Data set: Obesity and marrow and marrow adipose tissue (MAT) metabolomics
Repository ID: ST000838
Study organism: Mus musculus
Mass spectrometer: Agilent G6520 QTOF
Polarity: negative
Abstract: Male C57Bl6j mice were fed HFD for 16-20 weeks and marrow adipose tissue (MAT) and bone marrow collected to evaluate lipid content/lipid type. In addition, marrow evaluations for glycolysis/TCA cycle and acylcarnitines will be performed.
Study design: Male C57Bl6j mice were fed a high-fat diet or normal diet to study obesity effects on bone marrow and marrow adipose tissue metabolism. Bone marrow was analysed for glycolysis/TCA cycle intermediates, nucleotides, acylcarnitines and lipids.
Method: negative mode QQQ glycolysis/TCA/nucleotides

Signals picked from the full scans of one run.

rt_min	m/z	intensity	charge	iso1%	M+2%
11.30	360.140	9.3e2	-	-	-
11.30	172.842	9.0e2	-	-	-
11.30	333.113	9.0e2	-	-	-
11.31	530.294	8.5e2	-	-	-
11.31	227.205	8.3e2	-	-	-
11.33	358.159	8.7e2	-	-	-
11.33	328.019	8.0e2	-	-	-
11.33	177.040	7.8e2	-	-	-
11.35	622.327	1.4e3	-	-	-
11.35	543.294	1.1e3	-	-	-
11.36	330.980	1.0e3	-	-	-
11.36	446.239	9.3e2	-	-	-
11.38	372.138	1.2e3	-	-	-
11.38	251.035	8.6e2	-	-	-
11.40	250.044	1.6e3	-	-	-
11.40	346.096	1.4e3	-	-	-
11.40	285.101	1.2e3	-	-	-
11.40	474.244	9.5e2	-	-	-
11.41	257.927	1.1e3	-	-	-
11.43	390.135	1.1e3	-	-	-
11.43	291.101	8.6e2	-	-	-
11.43	635.356	8.1e2	-	-	-
11.46	356.996	1.3e3	1	38	-
11.46	528.279	1.0e3	-	-	-
11.46	391.127	8.2e2	-	-	-
11.48	253.018	1.3e3	-	-	-
11.48	119.021	1.3e3	-	-	-
11.48	275.054	9.9e2	-	-	-
11.48	504.270	8.9e2	-	-	-
11.48	348.878	7.9e2	-	-	-
11.48	270.904	7.8e2	-	-	-
11.50	330.973	1.1e3	-	-	-
11.50	500.265	8.6e2	-	-	-
11.50	358.162	8.4e2	-	-	-
11.50	318.076	8.3e2	-	-	-
11.50	315.115	8.0e2	-	-	-
11.50	262.066	7.8e2	-	-	-
11.50	422.114	7.7e2	-	-	-
11.51	530.300	8.1e2	-	-	-
11.53	471.265	9.3e2	-	-	-
